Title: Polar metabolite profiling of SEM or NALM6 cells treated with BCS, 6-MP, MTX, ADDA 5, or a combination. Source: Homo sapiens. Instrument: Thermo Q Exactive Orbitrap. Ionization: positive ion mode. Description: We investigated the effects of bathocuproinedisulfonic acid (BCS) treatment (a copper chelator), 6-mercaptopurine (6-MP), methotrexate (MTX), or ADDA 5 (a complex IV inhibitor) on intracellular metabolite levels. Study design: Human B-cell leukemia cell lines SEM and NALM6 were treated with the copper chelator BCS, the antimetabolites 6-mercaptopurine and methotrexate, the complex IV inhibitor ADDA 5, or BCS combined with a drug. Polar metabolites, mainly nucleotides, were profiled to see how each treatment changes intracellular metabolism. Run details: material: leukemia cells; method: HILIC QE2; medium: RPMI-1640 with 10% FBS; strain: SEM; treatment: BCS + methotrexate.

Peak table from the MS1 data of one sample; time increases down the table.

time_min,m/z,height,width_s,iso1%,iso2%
10.31,487.140,2.6e5,18,-,-
10.31,226.035,2.6e5,22,-,-
10.31,447.070,2.4e5,26,-,-
10.31,533.146,1.9e5,12,-,-
10.31,364.087,1.9e5,31,-,-
10.31,375.151,1.8e5,26,-,-
10.31,342.102,1.8e5,19,-,-
10.31,577.090,1.6e5,7,-,-
10.34,431.093,6.8e5,23,-,-
10.34,112.039,5.6e5,32,-,-
10.34,131.034,4.9e5,19,-,-
10.34,259.056,3.8e5,13,-,-
10.34,757.088,3.6e5,15,-,-
10.34,360.113,2.9e5,26,-,-
10.34,127.050,2.9e5,25,-,-
10.34,426.124,2.8e5,26,-,-
10.34,299.087,2.6e5,20,-,-
10.34,272.088,2.1e5,38,-,-
10.34,380.118,2.0e5,22,-,-
10.34,224.055,2.0e5,25,-,-
10.34,450.107,1.9e5,12,-,-
10.34,146.980,1.9e5,23,-,-
10.34,235.056,1.9e5,29,-,-
10.34,114.055,1.5e5,31,-,-
10.34,399.250,1.5e5,23,-,-
10.34,417.113,1.4e5,20,-,-
10.34,194.066,1.3e5,9,-,-
10.34,380.130,1.2e5,10,-,-
10.36,239.066,1.1e6,22,-,-
10.36,356.129,6.8e5,13,-,-
10.36,156.029,4.6e5,23,-,-
10.36,274.056,4.3e5,20,-,-
10.36,404.130,4.3e5,72,-,-
10.36,254.087,4.1e5,13,-,-
10.36,423.124,3.6e5,76,-,-
10.36,238.092,3.6e5,29,-,-
10.36,214.035,3.6e5,15,-,-
10.36,309.093,3.2e5,22,-,-
10.36,229.082,3.0e5,47,-,-
10.36,255.065,2.9e5,9,-,-
10.36,408.113,2.8e5,62,-,-
10.36,460.120,2.7e5,19,-,-
10.36,379.098,2.7e5,65,-,-
10.36,218.066,2.7e5,78,-,-
10.36,452.103,2.6e5,31,-,-
10.36,422.140,2.6e5,41,-,-
10.36,240.050,2.6e5,16,-,-
10.36,167.045,2.1e5,21,-,-
10.36,495.109,2.0e5,22,-,-
10.36,220.093,1.9e5,7,-,-
10.36,134.045,1.8e5,15,-,-
10.36,222.097,1.8e5,13,-,-
10.36,189.087,1.7e5,37,-,-
10.36,350.108,1.6e5,18,-,-
10.36,281.098,1.5e5,21,-,-
10.39,173.056,1.4e6,15,-,-
10.39,258.061,1.0e6,18,-,-
10.39,128.034,7.0e5,54,-,-
10.39,248.076,6.3e5,43,-,-
10.39,233.077,5.8e5,28,-,-
10.39,433.108,5.0e5,22,-,-
10.39,365.069,4.5e5,18,-,-
10.39,286.055,4.3e5,26,-,-
10.39,235.093,3.9e5,26,-,-
10.39,197.045,3.6e5,28,-,-
10.39,416.083,2.8e5,37,-,-
10.39,446.105,2.8e5,40,-,-
10.39,188.055,2.5e5,53,-,-
10.39,129.018,2.5e5,26,-,-
10.39,215.055,2.5e5,25,-,-
10.39,137.035,2.3e5,25,-,-
10.39,469.130,2.2e5,28,-,-
10.39,420.125,2.1e5,34,-,-
10.39,290.051,2.1e5,25,-,-
10.39,343.076,2.0e5,40,-,-
10.39,170.045,1.8e5,19,-,-
10.39,132.029,1.7e5,7,-,-
10.39,181.061,1.6e5,25,-,-
10.39,177.051,1.6e5,7,-,-
10.39,190.119,1.6e5,20,-,-
10.39,244.093,1.5e5,13,-,-
10.41,338.119,1.3e6,20,-,-
10.41,449.104,8.8e5,49,-,-
10.41,324.092,7.6e5,38,-,-
10.41,213.048,7.4e5,12,-,-
10.41,268.103,5.4e5,32,-,-
10.41,155.045,5.3e5,23,-,-
10.41,301.066,4.5e5,19,-,-
10.41,415.119,4.5e5,19,-,-
10.41,234.061,3.5e5,21,-,-
10.41,335.108,3.5e5,26,-,-
10.41,209.077,3.3e5,16,-,-
10.41,310.124,3.2e5,15,-,-
10.41,140.034,3.1e5,46,-,-
10.41,403.098,2.9e5,66,-,-
10.41,311.108,2.6e5,53,-,-
10.41,419.093,2.3e5,18,-,-
10.41,413.082,2.3e5,32,-,-
10.41,323.060,2.3e5,34,-,-
10.41,268.045,2.1e5,20,-,-
10.41,228.072,1.9e5,10,-,-
10.41,295.085,1.7e5,69,-,-
10.41,144.029,1.7e5,23,-,-
10.41,345.092,1.6e5,56,-,-
10.41,197.056,1.6e5,18,-,-
10.41,439.120,1.5e5,16,-,-
10.41,307.113,1.4e5,23,-,-
10.41,305.069,1.4e5,12,-,-
10.44,248.124,1.4e6,35,-,-
10.44,351.043,1.1e6,9,-,-
10.44,368.082,1.1e6,29,-,-
10.44,285.072,1.1e6,13,-,-
10.44,164.056,6.9e5,15,-,-
10.44,137.046,6.9e5,15,-,-
10.44,224.077,6.6e5,26,-,-
10.44,349.054,6.5e5,12,-,-
10.44,307.077,5.3e5,16,-,-
10.44,354.103,4.8e5,38,-,-
10.44,344.059,4.0e5,25,-,-
10.44,360.055,3.3e5,19,-,-
10.44,305.050,3.1e5,23,-,-
10.44,267.061,2.8e5,12,-,-
10.44,283.056,2.1e5,10,-,-
10.44,392.129,2.1e5,49,-,-
10.44,216.050,2.0e5,29,-,-
10.44,330.093,2.0e5,22,-,-
10.44,496.093,1.9e5,9,-,-
10.44,397.108,1.7e5,15,-,-
10.44,375.103,1.7e5,63,-,-
10.44,388.098,1.5e5,12,-,-
10.44,74.060,1.4e5,58,-,-
10.46,206.066,8.5e5,15,-,-
10.46,236.124,6.9e5,18,-,-
10.46,234.108,4.9e5,22,-,-
10.46,290.087,4.9e5,18,-,-
10.46,177.066,4.7e5,15,-,-
10.46,160.061,3.8e5,28,-,-
10.46,491.090,2.6e5,41,-,-
10.46,368.100,2.4e5,53,-,-
10.46,193.082,2.2e5,9,-,-
10.46,277.066,2.2e5,13,-,-
10.46,200.056,2.1e5,56,-,-
10.46,113.023,2.1e5,26,-,-
10.46,373.087,2.0e5,21,-,-
10.46,458.104,1.7e5,30,-,-
10.46,167.034,1.7e5,97,-,-
10.46,760.583,1.5e5,13,-,-
10.48,295.113,1.4e6,13,-,-
10.48,277.103,1.4e6,6,-,-
10.48,276.071,1.4e6,26,-,-
10.48,340.087,1.3e6,6,-,-
10.48,260.076,1.3e6,24,-,-
10.48,407.043,7.8e5,15,-,-
10.48,273.072,6.9e5,19,-,-
10.48,242.066,5.7e5,31,-,-
10.48,217.082,4.1e5,29,-,-
10.48,185.056,4.0e5,29,-,-
10.48,294.129,3.2e5,23,-,-
10.48,343.114,3.0e5,12,-,-
10.48,415.097,2.8e5,18,-,-
10.48,182.045,2.8e5,28,-,-
10.48,258.080,2.4e5,46,-,-
10.48,393.114,2.4e5,37,-,-
10.48,476.115,2.1e5,18,-,-
10.48,340.114,2.1e5,82,-,-
10.48,378.103,2.0e5,94,-,-
10.48,317.097,1.9e5,54,-,-
10.48,284.097,1.9e5,34,-,-
10.48,255.061,1.8e5,10,-,-
10.48,389.119,1.7e5,26,-,-
10.48,90.055,1.6e5,87,-,-
10.48,300.071,1.5e5,37,-,-
10.48,304.114,1.2e5,12,-,-
10.48,169.061,1.2e5,12,-,-
10.51,168.029,8.8e5,13,-,-
10.51,350.119,6.6e5,18,-,-
10.51,158.045,6.1e5,18,-,-
10.51,171.040,4.7e5,25,-,-
10.51,142.050,3.0e5,32,-,-
10.51,571.125,2.4e5,12,-,-
10.51,337.135,2.4e5,38,-,-
10.51,223.092,2.3e5,50,-,-
10.53,226.056,7.2e5,10,-,-
10.53,221.077,7.0e5,29,-,-
10.53,405.114,4.7e5,79,-,-
10.53,218.077,4.5e5,15,-,-
10.53,186.040,4.3e5,15,-,-
10.53,560.136,3.7e5,37,-,-
10.53,607.102,3.7e5,12,-,-
10.53,317.061,2.8e5,15,-,-
10.56,358.098,2.6e5,29,-,-
10.56,338.091,2.5e5,47,-,-
10.56,355.098,2.4e5,21,-,-
10.56,439.020,2.1e5,7,-,-
10.56,450.136,1.9e5,18,-,-
10.58,314.075,4.0e5,15,-,-
10.58,262.103,3.0e5,35,-,-
10.58,200.067,2.1e5,15,-,-
10.58,392.082,1.3e5,13,-,-
10.58,117.102,1.2e5,12,-,-
10.58,172.141,1.1e5,478,-,-
10.58,287.039,1.1e5,10,-,-
10.61,277.103,1.1e6,6,-,-
10.61,288.071,7.5e5,13,-,-
10.61,213.087,7.2e5,48,-,-
10.61,289.055,6.6e5,13,-,-
10.61,246.061,3.4e5,38,-,-
10.61,129.066,2.9e5,34,-,-
10.61,203.103,2.1e5,33,-,-
10.61,459.088,1.9e5,72,-,-
10.61,209.003,1.7e5,15,-,-
10.61,263.076,1.5e5,78,-,-
10.61,302.050,1.2e5,10,-,-
10.63,146.980,1.6e5,253,-,-
10.63,227.183,1.2e5,7,-,-
10.63,406.038,1.2e5,15,-,-
10.63,414.077,1.1e5,6,-,-
10.66,314.050,3.0e5,29,-,-
10.66,484.096,2.3e5,15,-,-
10.66,183.040,2.0e5,18,-,-
10.66,388.087,1.5e5,46,-,-
10.66,395.129,1.2e5,12,-,-
10.66,399.250,1.1e5,10,-,-
10.68,201.051,4.0e5,16,-,-
10.68,391.086,1.1e5,7,-,-
10.68,254.087,1.1e5,13,-,-
10.71,335.073,1.2e6,13,-,-
10.71,371.129,1.2e6,34,16,-
10.71,172.024,4.4e5,15,-,-
10.71,353.108,2.7e5,57,-,-
10.71,283.019,2.6e5,12,-,-
10.71,335.097,2.4e5,46,-,-
10.71,243.026,2.2e5,16,-,-
10.71,362.119,1.3e5,10,-,-
10.71,194.118,1.2e5,464,-,-
10.71,267.090,1.2e5,15,-,-
10.73,346.088,7.8e5,47,21,26
10.73,332.109,4.1e5,19,-,-
10.73,390.103,3.8e5,31,-,-
10.73,475.095,3.7e5,25,30,-
10.73,345.056,3.0e5,38,-,-
10.73,357.055,2.0e5,7,-,-
10.73,375.090,1.9e5,30,-,-
10.73,89.071,1.2e5,13,-,-
10.73,418.097,1.2e5,34,-,-
10.73,272.040,1.1e5,9,-,-
10.76,230.027,6.6e5,28,-,-
10.76,112.087,4.0e5,41,-,-
10.76,626.119,3.9e5,15,30,-
10.76,386.095,2.6e5,16,-,-
10.76,220.093,2.3e5,25,-,-
10.76,248.087,1.7e5,16,-,-
10.76,481.130,1.7e5,52,-,-
10.76,249.072,1.4e5,37,-,-
10.76,284.073,1.3e5,7,-,-
10.76,357.140,1.3e5,16,-,-
10.76,380.119,1.2e5,25,-,-
10.76,563.135,1.1e5,13,-,-
10.78,367.098,1.4e6,59,-,-
10.78,264.071,9.5e5,31,-,-
10.78,280.066,8.9e5,16,-,-
10.78,295.077,6.6e5,12,-,-
10.78,206.114,4.6e5,19,-,-
10.78,466.132,2.9e5,46,-,-
10.78,517.130,2.9e5,34,-,-
10.78,402.114,2.6e5,65,-,-
10.78,347.060,2.0e5,12,-,-
10.78,397.108,1.1e5,13,-,-
10.81,598.000,9.2e5,24,31,15
10.81,306.082,5.9e5,18,-,-
10.81,203.053,3.5e5,10,-,-
10.81,394.097,2.9e5,18,-,-
10.81,223.075,2.8e5,13,-,-
10.81,386.080,1.7e5,24,-,-
10.81,419.093,1.5e5,40,-,-
10.81,86.060,1.2e5,24,-,-
10.83,125.071,5.6e5,43,-,-
10.83,360.055,3.9e5,24,-,-
10.83,474.099,3.4e5,16,-,-
10.83,279.082,2.5e5,25,-,-
10.83,315.082,2.2e5,60,-,-
10.83,342.043,1.9e5,31,-,-
10.83,375.150,1.7e5,25,-,-
10.83,530.126,1.7e5,9,-,-
10.83,263.051,1.5e5,13,-,-
10.83,407.093,1.3e5,12,-,-
10.83,103.058,1.2e5,6,-,-
10.83,267.061,1.1e5,13,-,-
10.83,443.093,1.1e5,9,-,-
10.85,289.066,5.0e5,21,-,-
10.85,531.158,4.2e5,47,-,-
10.85,346.076,2.7e5,28,-,-
10.85,478.062,2.6e5,12,-,-
10.85,406.097,2.4e5,37,-,-
10.85,311.051,2.3e5,19,-,-
10.85,324.059,1.4e5,19,-,-
10.85,358.087,1.3e5,32,-,-
10.85,378.086,1.2e5,25,-,-
10.88,154.098,4.2e5,50,-,-
10.88,412.098,3.8e5,37,-,-
10.88,385.027,3.6e5,15,-,-
10.88,447.136,3.6e5,49,-,-
10.88,389.130,3.4e5,13,-,-
10.88,325.064,2.0e5,33,-,-
10.88,447.068,1.8e5,9,-,-
10.88,439.119,1.4e5,34,-,-
10.88,191.164,1.4e5,40,-,-
10.88,396.113,1.2e5,27,-,-
10.88,221.056,1.2e5,9,-,-
10.90,489.085,1.2e6,15,22,-
10.90,250.056,1.9e5,27,-,-
10.90,280.114,1.6e5,19,-,-
10.90,345.043,1.4e5,12,-,-
10.90,161.056,1.4e5,19,-,-
10.90,198.186,1.1e5,37,-,-
10.93,273.037,9.6e5,18,-,-
10.93,377.082,8.4e5,52,-,-
10.93,529.142,2.3e5,30,-,-
10.93,467.100,2.3e5,13,-,-
10.93,476.115,2.1e5,22,-,-
10.93,449.091,1.8e5,10,-,-
10.93,322.103,1.2e5,13,-,-
10.95,484.130,6.8e5,16,18,-
10.95,362.069,6.0e5,12,-,-
10.95,338.071,5.7e5,49,-,-
10.95,376.135,4.5e5,37,-,-
10.95,313.029,3.2e5,13,-,-
10.95,363.103,2.0e5,62,-,-
10.95,399.250,1.2e5,16,-,-
10.95,385.038,1.1e5,9,-,-
10.98,318.082,4.7e5,18,-,-
10.98,243.061,2.7e5,25,-,-
10.98,323.080,2.2e5,29,-,-
10.98,385.087,1.8e5,62,-,-
10.98,188.067,1.2e5,31,-,-
11.00,318.093,1.3e6,18,13,-
11.00,205.082,1.1e5,10,-,-
11.03,136.062,1.2e6,62,-,-
11.03,389.080,8.5e5,18,18,-
11.03,320.061,7.5e5,82,-,-
11.03,363.056,5.8e5,16,-,-
11.03,288.082,3.9e5,16,-,-
11.03,346.124,1.6e5,21,-,-
11.03,197.056,1.4e5,31,-,-
11.03,417.114,1.2e5,25,-,-
11.03,147.092,1.2e5,13,-,-
11.05,448.120,1.4e6,52,18,-
11.05,236.077,7.4e5,22,-,-
11.05,274.056,6.7e5,25,-,-
11.05,437.091,3.9e5,29,-,-
11.05,277.045,1.9e5,9,-,-
11.05,97.027,1.5e5,19,-,-
11.05,438.136,1.3e5,7,-,-
11.05,227.066,1.2e5,23,-,-
11.05,310.124,1.1e5,7,-,-
11.08,229.046,8.4e5,13,-,-
11.08,348.056,6.7e5,18,-,-
11.08,336.104,6.2e5,28,-,-
11.08,282.082,5.4e5,15,-,-
11.08,376.098,5.1e5,21,-,-
11.08,310.077,4.0e5,44,-,-
11.08,328.077,3.6e5,28,-,-
11.08,253.045,3.2e5,15,-,-
11.08,494.126,2.6e5,71,-,-
11.08,450.137,2.2e5,19,-,-
11.08,222.061,2.1e5,31,-,-
11.08,302.050,1.7e5,37,-,-
11.08,366.114,1.5e5,19,-,-
11.08,788.614,1.2e5,13,-,-
11.08,474.082,1.2e5,6,-,-
11.08,450.087,1.1e5,23,-,-
11.08,360.092,1.1e5,13,-,-
11.08,241.046,1.1e5,10,-,-
11.10,424.108,3.1e5,44,-,-
11.10,292.066,2.9e5,35,-,-
11.10,295.056,2.4e5,16,-,-
11.10,462.107,1.5e5,9,-,-
11.10,436.120,1.4e5,43,-,-
11.10,256.045,1.4e5,26,-,-
11.10,281.098,1.2e5,18,-,-
11.10,411.125,1.2e5,15,-,-
11.10,335.060,1.1e5,10,-,-
11.12,334.077,8.8e5,23,11,-
11.12,366.103,5.2e5,18,-,-
11.12,627.949,3.6e5,16,-,-
11.12,180.050,3.3e5,13,-,-
11.12,286.056,2.9e5,22,-,-
11.12,896.064,2.4e5,12,-,-
11.12,308.061,2.2e5,34,-,-
11.12,746.098,2.0e5,16,-,-
11.12,330.045,1.9e5,15,-,-
11.12,139.018,1.4e5,23,-,-
11.12,215.103,1.3e5,25,-,-
11.12,184.085,1.2e5,19,-,-
11.12,443.093,1.2e5,19,-,-
11.12,440.103,1.1e5,13,-,-
11.12,117.102,1.1e5,459,-,-
11.15,584.089,1.1e6,15,19,-
11.15,308.098,7.6e5,28,15,-
11.15,314.108,6.3e5,19,-,-
